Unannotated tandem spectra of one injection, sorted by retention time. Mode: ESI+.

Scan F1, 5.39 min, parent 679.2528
<peaks>
597.9421/3.0
538.1224/3.2
442.2350/2.7
391.0895/2.7
368.9767/2.7
367.1466/9.4
366.1405/18.8
365.1380/100.0
364.2496/3.0
348.7054/2.6
344.1620/3.1
339.1058/5.2
338.1772/3.1
338.1093/7.1
337.2157/3.3
337.1074/72.4
337.0123/2.8
288.0963/3.1
</peaks>

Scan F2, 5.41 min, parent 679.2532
<peaks>
629.0512/2.5
405.1690/3.0
367.1482/4.2
366.2097/5.3
366.1420/27.8
365.1393/100.0
364.7239/3.1
363.2448/2.5
339.1090/2.9
338.1451/2.8
338.1128/12.2
337.1062/79.9
337.0341/3.2
337.0085/3.2
324.2143/2.8
229.1642/2.8
176.1020/3.1
164.0801/3.3
</peaks>

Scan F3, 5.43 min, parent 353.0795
<peaks>
353.0747/100.0
351.2217/67.0
351.1588/65.9
334.3020/77.6
331.2000/69.4
330.1427/48.2
329.2115/55.3
327.0187/49.4
319.1476/49.4
314.1884/49.4
313.1806/88.2
295.1903/43.5
291.1877/74.1
278.0063/50.6
248.0342/50.6
233.2411/51.8
169.1264/69.4
105.0784/72.9
</peaks>

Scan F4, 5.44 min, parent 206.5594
<peaks>
198.0186/52.0
195.0479/94.7
179.0020/86.7
166.0001/61.3
165.0641/70.7
137.1012/100.0
108.9773/52.0
107.0395/26.7
105.0332/77.3
104.8788/65.3
</peaks>

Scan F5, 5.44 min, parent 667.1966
<peaks>
664.0231/15.5
629.3442/15.0
515.2402/14.7
483.1562/17.1
442.9825/16.0
373.1304/17.1
365.1424/19.5
356.0854/15.2
355.2719/24.1
354.0849/29.7
353.0814/100.0
349.1353/19.5
338.1108/17.1
337.1083/25.9
245.0753/16.8
193.0432/21.4
163.1212/16.3
155.0909/18.2
</peaks>

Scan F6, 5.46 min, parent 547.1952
<peaks>
535.1233/4.7
460.8861/3.8
448.0423/4.7
412.1318/4.7
390.0631/5.2
365.1331/3.3
351.1257/3.5
339.1129/12.7
338.1113/16.4
337.1055/100.0
332.2153/4.5
331.0895/3.3
310.9550/3.3
288.8653/3.2
270.0499/3.5
233.0789/13.3
176.8436/6.5
132.8955/3.8
</peaks>

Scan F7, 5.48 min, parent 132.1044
<peaks>
132.1041/100.0
129.0692/5.0
86.9530/4.8
86.0980/33.3
</peaks>

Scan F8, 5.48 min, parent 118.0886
<peaks>
118.0877/100.0
108.0393/18.7
95.0170/21.2
</peaks>

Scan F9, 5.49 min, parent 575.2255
<peaks>
573.2941/15.1
534.9673/15.7
466.1418/20.2
440.9851/16.9
366.1375/19.3
365.1381/75.8
361.9082/19.6
358.9683/18.4
355.1446/17.2
339.1900/18.4
339.1058/16.0
338.1164/17.2
337.1052/100.0
322.2161/19.3
284.9866/16.0
265.1401/29.9
261.1067/25.4
243.1591/19.6
</peaks>

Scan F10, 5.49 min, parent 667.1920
<peaks>
625.1029/19.1
605.9684/23.9
407.2356/30.9
400.9860/30.9
365.1334/19.6
355.0697/43.9
354.0760/33.0
353.1956/20.9
353.0794/100.0
351.1299/45.2
343.1590/20.9
338.1072/30.9
334.0332/22.2
325.2024/21.3
324.8978/26.1
315.0770/24.8
179.1084/28.7
121.1045/33.9
</peaks>

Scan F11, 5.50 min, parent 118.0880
<peaks>
118.0881/100.0
</peaks>

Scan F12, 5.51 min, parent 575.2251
<peaks>
544.0450/29.9
539.2061/31.0
539.1553/31.0
531.5069/34.8
427.3385/35.3
419.1190/34.8
416.0724/32.1
366.1383/42.9
365.1365/100.0
337.1088/62.0
268.9083/34.2
261.1105/57.1
245.0756/28.8
243.1005/31.0
233.1200/33.2
205.0793/33.2
186.9881/28.8
99.9905/32.6
</peaks>

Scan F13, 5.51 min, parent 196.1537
<peaks>
196.1566/100.0
181.0612/79.5
179.1166/73.9
179.0661/11.4
177.0132/85.2
175.0904/84.1
173.1414/53.4
169.1344/55.7
155.1282/63.7
154.9698/55.7
153.9495/69.3
151.1067/61.4
136.0490/63.7
105.0419/60.3
97.0311/72.7
</peaks>

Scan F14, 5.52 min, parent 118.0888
<peaks>
118.3857/18.5
118.0896/100.0
118.0636/12.6
117.0743/13.2
</peaks>

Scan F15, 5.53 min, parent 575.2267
<peaks>
541.1790/47.8
471.2204/20.6
407.0517/20.2
389.0517/43.0
366.1438/46.5
365.1351/100.0
338.1114/30.3
337.1068/52.6
271.9746/29.0
263.1246/20.2
261.1172/21.9
260.8852/22.8
257.1008/22.4
245.0695/25.4
233.0803/21.5
227.0626/20.6
164.9367/19.7
121.1046/19.3
</peaks>

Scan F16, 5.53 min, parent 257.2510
<peaks>
257.2544/63.2
247.0901/34.2
239.2019/37.6
239.1281/46.1
237.1037/44.4
235.9206/29.9
233.0472/10.3
224.9648/13.7
221.1972/55.6
216.2057/38.5
189.1362/64.1
163.0784/36.7
159.1023/35.9
151.0823/20.5
112.0829/56.4
110.1051/47.0
105.0398/100.0
</peaks>

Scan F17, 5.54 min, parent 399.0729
<peaks>
397.2933/78.3
387.1133/85.5
363.1842/42.2
363.0667/63.8
363.0185/100.0
349.2362/51.8
343.1558/51.8
337.1026/85.5
273.0214/55.4
271.0772/66.3
253.1574/73.5
243.0944/71.1
202.9952/63.8
198.7833/65.1
197.0802/73.5
193.1237/49.4
160.9909/72.3
149.0629/45.8
</peaks>

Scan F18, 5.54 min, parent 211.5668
<peaks>
201.1219/16.7
195.1594/17.2
194.9900/17.0
165.0542/15.8
158.8116/9.6
152.1274/6.1
150.0652/33.0
149.1631/6.7
149.0634/100.0
137.0991/13.2
133.9635/15.2
109.0688/9.4
106.0384/16.7
105.0384/47.7
80.9510/20.2
</peaks>

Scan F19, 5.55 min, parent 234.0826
<peaks>
234.0851/95.7
219.1121/63.8
215.1549/62.3
207.0540/46.4
193.1100/79.7
162.9896/47.8
160.0616/100.0
127.1144/62.3
125.0387/69.6
</peaks>

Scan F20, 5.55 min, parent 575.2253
<peaks>
573.1447/23.9
541.1760/16.1
531.5670/17.4
507.9737/19.0
493.1972/16.1
420.9648/17.7
366.1372/26.4
365.8029/17.4
365.2253/20.3
365.1360/100.0
338.1147/16.8
337.1091/30.3
272.9789/18.7
254.9953/18.4
243.1100/18.4
240.8805/21.3
233.0840/20.6
172.1049/16.8
</peaks>

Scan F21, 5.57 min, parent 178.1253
<peaks>
178.1250/100.0
161.1095/15.1
161.0389/9.5
146.0382/3.6
135.9309/10.9
133.1022/11.0
119.0538/9.9
115.9758/11.0
94.1260/8.2
91.1150/2.1
91.0561/12.4
</peaks>

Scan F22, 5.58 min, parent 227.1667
<peaks>
211.1432/38.9
211.1035/35.9
196.0797/61.1
194.0946/29.8
179.0130/38.9
151.1459/39.7
150.0628/35.1
149.0645/100.0
132.0219/27.5
129.0265/35.9
128.1137/40.5
127.1189/44.3
121.1069/48.1
107.0912/30.5
105.9710/48.9
105.0338/37.4
103.0569/30.5
82.0259/52.7
</peaks>

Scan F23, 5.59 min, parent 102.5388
<peaks>
100.0323/31.8
97.0291/67.4
91.0296/46.4
91.0011/25.7
89.0247/24.1
88.0243/89.6
79.0204/100.0
</peaks>

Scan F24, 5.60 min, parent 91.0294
<peaks>
88.0987/9.9
88.0240/98.6
83.8251/12.8
83.4615/36.9
79.0205/100.0
</peaks>

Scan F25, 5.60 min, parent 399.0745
<peaks>
381.3116/56.2
365.1604/89.0
349.0095/65.8
338.1168/53.4
337.1078/100.0
336.9572/75.4
331.1950/50.7
330.0565/68.5
317.2050/46.6
302.0262/87.7
272.2599/76.7
272.0959/50.7
267.0600/98.6
237.0179/71.3
215.0819/64.4
215.0244/74.0
207.0596/85.0
105.0337/53.4
</peaks>

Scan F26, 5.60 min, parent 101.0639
<peaks>
101.0627/22.9
88.0800/5.6
88.0255/100.0
83.0534/20.6
79.0202/26.9
</peaks>

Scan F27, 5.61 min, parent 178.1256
<peaks>
178.1248/100.0
166.0670/24.5
143.0722/38.8
142.9819/20.1
125.0742/31.2
119.9589/19.6
119.0601/9.4
119.0468/21.9
91.0542/26.8
</peaks>

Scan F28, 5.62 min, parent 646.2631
<peaks>
644.4744/9.4
559.0248/8.9
516.1840/8.9
485.0721/8.8
477.5582/12.0
466.3522/9.8
437.1075/8.8
337.1060/100.0
336.4026/9.2
335.1460/10.8
333.0205/8.9
329.1720/9.4
316.1201/9.2
315.1207/18.8
149.0597/43.4
117.0979/12.0
116.0548/9.5
105.0357/10.5
</peaks>

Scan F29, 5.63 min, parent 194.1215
<peaks>
194.1177/100.0
179.1404/32.4
179.0021/31.8
156.9681/25.0
154.9697/37.2
135.0491/52.1
109.9632/29.1
108.0745/37.8
97.9909/37.8
</peaks>

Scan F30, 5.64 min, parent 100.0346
<peaks>
97.0291/100.0
79.0202/96.1
</peaks>

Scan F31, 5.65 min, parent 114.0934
<peaks>
114.0941/100.0
108.9172/12.5
101.5108/22.6
</peaks>

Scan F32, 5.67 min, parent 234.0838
<peaks>
234.0845/100.0
219.1119/46.1
217.1566/36.9
192.0780/26.9
145.0668/38.5
135.1324/33.1
105.0337/43.8
95.0888/47.7
</peaks>

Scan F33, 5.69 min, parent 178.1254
<peaks>
178.1226/100.0
161.1219/27.0
119.0498/33.3
114.9524/22.1
</peaks>

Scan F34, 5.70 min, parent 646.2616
<peaks>
609.3365/12.7
603.0215/10.6
587.0690/10.6
437.1948/13.0
372.0831/14.0
337.1075/26.3
321.2321/13.0
317.1411/14.0
316.1260/19.3
315.1253/53.1
304.9868/13.0
228.0669/13.4
150.0674/26.3
149.0925/13.8
149.0619/100.0
117.0871/11.7
91.0560/13.6
87.0457/14.0
</peaks>

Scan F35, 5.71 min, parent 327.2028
<peaks>
327.2022/100.0
311.0923/42.3
307.2546/40.6
306.0710/34.2
285.2803/61.8
283.0472/49.6
277.1787/36.6
275.1966/39.8
261.1131/46.3
226.1528/39.8
217.8514/37.4
205.1248/40.6
199.0411/52.1
171.0124/38.2
150.1016/43.9
144.1394/56.9
118.0830/51.2
85.1038/48.0
</peaks>

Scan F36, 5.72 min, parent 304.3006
<peaks>
294.1158/34.8
285.2420/52.8
270.1418/49.4
263.2083/86.5
263.0213/51.7
259.1734/50.6
217.9512/18.0
212.2361/100.0
211.9333/33.7
211.2047/50.6
203.0376/57.3
186.0487/53.9
183.1401/53.9
182.1407/51.7
182.1220/45.0
158.8867/48.3
113.0614/40.4
105.0337/46.1
</peaks>

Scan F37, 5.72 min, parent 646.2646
<peaks>
625.0537/12.8
532.9697/14.0
524.6913/12.0
365.1416/13.0
337.1065/100.0
335.2298/12.0
334.9860/12.3
333.1767/11.6
332.1407/13.7
316.1255/14.2
315.1690/12.3
315.1179/32.8
314.2733/12.3
267.0567/15.4
231.0154/15.2
208.1766/15.2
150.0663/20.0
149.0613/59.8
</peaks>

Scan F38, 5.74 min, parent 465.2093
<peaks>
463.1645/42.0
461.0109/43.4
460.1960/47.6
443.2070/42.7
442.1906/100.0
441.1861/41.3
437.1950/57.3
430.5004/35.7
424.1992/53.1
419.1823/61.5
401.1756/68.6
377.3319/37.8
339.1173/37.8
294.0342/54.5
255.0017/40.6
168.0685/49.7
162.9819/39.2
95.0132/36.4
</peaks>

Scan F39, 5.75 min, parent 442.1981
<peaks>
442.1945/61.2
437.1845/55.3
423.3212/29.2
420.1703/35.6
419.1853/100.0
400.0557/29.8
397.1309/27.1
394.1497/29.8
383.1578/54.8
381.1294/43.6
339.2527/38.3
284.0147/30.9
273.0083/27.1
236.9860/31.9
233.0776/29.8
218.9355/26.1
197.9686/26.1
195.1233/31.9
</peaks>

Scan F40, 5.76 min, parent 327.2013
<peaks>
327.1999/100.0
325.2709/29.2
311.2141/30.8
294.2148/27.7
294.0954/27.2
286.2736/50.2
263.2374/29.7
247.2431/28.2
241.1765/27.7
226.0931/27.2
219.1089/26.1
200.0435/52.3
169.1551/36.9
165.1282/31.8
163.0732/32.3
151.0456/31.8
141.1292/36.9
116.9990/32.8
</peaks>

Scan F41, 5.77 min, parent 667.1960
<peaks>
605.9935/22.7
571.2974/22.7
567.1902/26.9
564.2164/22.7
466.1937/24.5
465.1728/22.7
417.0339/25.5
393.2660/27.3
385.2265/25.5
353.1325/31.5
353.0796/100.0
352.2216/24.1
351.1219/23.1
342.1806/24.1
337.1029/33.8
316.1438/26.9
292.1760/24.5
116.0078/37.0
</peaks>

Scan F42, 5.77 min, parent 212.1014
<peaks>
203.0603/26.9
198.0636/22.7
197.1163/11.1
195.1237/50.9
194.1997/36.6
194.1387/26.9
193.1595/19.4
192.9468/21.3
177.1719/15.7
155.1109/23.6
151.0725/24.5
150.0627/26.4
149.0975/31.0
149.0610/100.0
143.1079/24.5
142.1061/18.1
112.1123/22.7
105.0344/92.1
</peaks>

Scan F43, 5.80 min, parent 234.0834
<peaks>
219.2000/56.9
194.0168/38.9
167.8185/8.3
163.0807/100.0
160.9756/72.2
152.1150/34.7
151.0870/80.6
122.1063/61.1
101.0607/79.2
100.0779/55.6
</peaks>

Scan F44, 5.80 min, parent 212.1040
<peaks>
195.1425/26.1
172.9611/22.7
165.1230/26.1
153.0480/23.2
152.0708/24.6
151.1139/26.1
151.0706/21.2
150.0644/30.1
149.0619/100.0
137.0594/30.5
134.1613/26.1
121.1023/26.6
119.0895/34.5
111.0854/21.7
106.0363/21.7
105.0350/53.7
99.0524/23.6
98.9812/29.6
</peaks>

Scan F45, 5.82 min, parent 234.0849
<peaks>
234.0851/100.0
218.1037/23.9
217.1272/31.3
212.0085/33.6
201.0963/32.1
199.8354/42.5
192.8501/39.6
188.0032/32.1
123.1188/51.5
105.0316/48.5
</peaks>

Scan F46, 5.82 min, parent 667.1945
<peaks>
549.0729/20.3
476.7072/19.8
439.0880/21.9
357.1356/19.0
354.0756/30.8
353.0797/100.0
351.1702/19.4
351.1143/22.8
341.2360/19.8
339.2487/19.8
339.2231/22.8
339.0255/20.7
338.1183/24.5
337.1100/32.1
321.1574/27.4
267.0501/27.9
265.1273/23.2
197.0521/26.6
</peaks>

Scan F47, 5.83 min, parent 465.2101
<peaks>
458.1657/55.5
449.3946/25.1
447.1976/31.2
443.2006/35.2
442.1935/100.0
439.1938/25.1
419.1777/69.2
401.1647/42.9
383.1589/30.8
365.1568/44.1
349.1877/25.1
337.1153/27.9
289.0110/24.3
285.0271/31.2
281.7177/25.5
269.9864/25.5
191.0216/28.3
140.0708/45.3
</peaks>

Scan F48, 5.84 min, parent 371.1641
<peaks>
351.2150/43.4
346.2123/100.0
345.2097/67.0
337.2382/48.1
329.1974/40.6
328.2020/39.6
327.1952/43.4
317.2155/33.0
303.0045/38.7
280.0886/59.4
269.2734/53.8
268.1818/32.1
266.0895/68.9
201.0428/38.7
199.0495/46.2
195.1009/52.8
191.1837/43.4
107.0910/32.1
</peaks>

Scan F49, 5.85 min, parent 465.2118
<peaks>
460.2058/55.9
445.1907/28.2
443.1973/71.8
442.1901/100.0
441.1191/32.4
440.1562/43.7
437.1930/42.7
420.1833/37.5
419.1858/81.7
401.1775/37.5
383.1552/77.4
365.1416/81.7
337.1068/25.8
327.0874/29.6
236.9843/31.4
211.9797/30.1
177.1110/31.0
130.0875/27.2
</peaks>

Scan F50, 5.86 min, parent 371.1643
<peaks>
371.1628/100.0
369.3613/44.2
369.2160/47.5
354.2765/39.2
347.2059/38.3
346.2156/60.8
335.1790/48.3
334.3279/45.0
334.1099/45.8
329.2094/43.3
213.1563/37.5
186.0325/73.3
173.1442/37.5
165.0899/37.5
149.0611/55.8
119.0896/36.7
109.1061/65.8
105.0337/40.0
</peaks>

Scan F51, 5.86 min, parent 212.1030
<peaks>
197.0187/12.8
180.1130/18.5
172.9533/12.2
151.0505/13.1
150.0663/17.3
149.0610/100.0
143.9962/16.4
142.9652/14.9
137.1502/9.6
135.1209/16.7
133.0722/11.6
129.9810/24.5
127.0762/20.0
126.0051/17.9
109.1040/18.2
105.0380/21.8
99.0842/5.4
89.0584/17.0
</peaks>

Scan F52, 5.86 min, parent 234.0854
<peaks>
234.0892/58.1
231.0759/58.1
230.0918/55.4
217.1273/81.0
193.0048/64.8
190.1572/70.2
181.1228/74.3
164.1462/100.0
155.8594/39.2
123.1167/77.0
111.1169/35.1
106.0282/63.5
83.0878/71.6
</peaks>

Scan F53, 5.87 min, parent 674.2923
<peaks>
592.2439/19.6
376.0586/22.1
367.1878/17.0
365.1389/47.8
356.0859/22.1
349.1830/47.4
345.1544/17.9
344.2982/17.9
343.1558/38.1
337.1470/23.1
316.1226/17.0
315.1237/18.6
312.1893/20.5
243.1005/20.5
164.0800/19.2
163.0773/100.0
151.0383/19.2
149.0620/32.4
</peaks>

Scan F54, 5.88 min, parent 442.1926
<peaks>
442.1947/33.1
437.1851/68.2
420.1888/52.3
419.1766/56.9
409.0514/34.4
407.0488/31.1
405.1730/35.1
402.1816/43.0
401.1716/100.0
383.1616/30.5
330.9926/36.4
326.3223/31.1
319.1873/33.8
236.9946/32.4
233.2263/34.4
233.1110/34.4
179.0050/41.7
174.9538/47.7
</peaks>

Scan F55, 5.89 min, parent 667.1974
<peaks>
589.1908/22.9
568.4031/18.8
411.0640/19.2
367.9997/20.4
365.1643/20.4
359.1195/22.4
355.2875/19.2
355.1189/20.8
354.0868/23.3
353.1663/26.1
353.0785/100.0
350.2064/22.0
338.1118/29.8
337.1727/22.9
337.1076/34.3
334.3535/22.4
271.0968/22.4
149.0636/21.6
</peaks>

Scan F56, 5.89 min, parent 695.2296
<peaks>
693.2856/49.1
679.0759/48.1
546.2080/52.8
534.1363/51.9
451.0694/71.3
413.1866/47.2
407.0638/50.9
389.1772/54.6
379.2573/51.9
371.0222/50.0
368.1942/51.9
353.0779/51.9
349.1789/55.6
337.1092/100.0
324.0032/59.3
300.1568/45.4
194.9845/64.8
139.0752/51.9
</peaks>

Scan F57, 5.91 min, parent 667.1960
<peaks>
665.4536/24.9
662.9382/23.9
646.0045/23.9
637.5446/28.2
627.0430/28.6
569.2750/23.5
537.0386/30.1
498.8854/25.3
495.2823/33.3
371.1520/30.1
365.1512/22.1
355.0763/25.8
354.2277/33.3
353.0793/100.0
352.1320/23.5
338.1075/46.9
337.1010/54.4
265.1468/22.5
</peaks>

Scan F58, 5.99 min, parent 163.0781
<peaks>
163.0794/100.0
145.0860/21.5
135.0816/27.1
131.0529/26.6
106.0630/14.2
106.0364/12.9
105.0347/60.5
101.9499/28.3
</peaks>

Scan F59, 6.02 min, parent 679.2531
<peaks>
657.3107/2.6
626.0385/3.0
559.1853/2.6
516.2026/2.6
405.0290/3.0
367.1375/4.7
366.1393/26.1
365.1386/100.0
339.1088/4.9
338.1085/6.6
337.1071/61.8
314.1396/2.9
309.1707/3.0
250.7406/2.8
243.1103/2.6
243.0386/3.1
235.0574/2.7
125.0631/3.1
</peaks>

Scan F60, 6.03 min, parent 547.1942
<peaks>
542.0905/4.8
529.2457/5.5
519.2058/5.1
515.1509/4.5
513.1361/4.9
505.3132/7.3
390.6649/5.6
365.0238/5.3
355.2201/4.5
339.1294/5.4
338.1091/21.1
337.1910/4.5
337.1075/100.0
336.9939/4.2
312.1803/5.7
233.0843/11.0
231.1001/4.6
212.1274/4.4
</peaks>

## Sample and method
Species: Homo sapiens
Mass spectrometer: maXis
Preparation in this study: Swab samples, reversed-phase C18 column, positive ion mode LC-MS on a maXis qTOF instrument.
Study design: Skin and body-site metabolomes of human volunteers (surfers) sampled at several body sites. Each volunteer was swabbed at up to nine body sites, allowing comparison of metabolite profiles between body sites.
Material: swab, eye
Method: C18 column, positive mode, maXis
Project: Surferbiome Morocco
Repository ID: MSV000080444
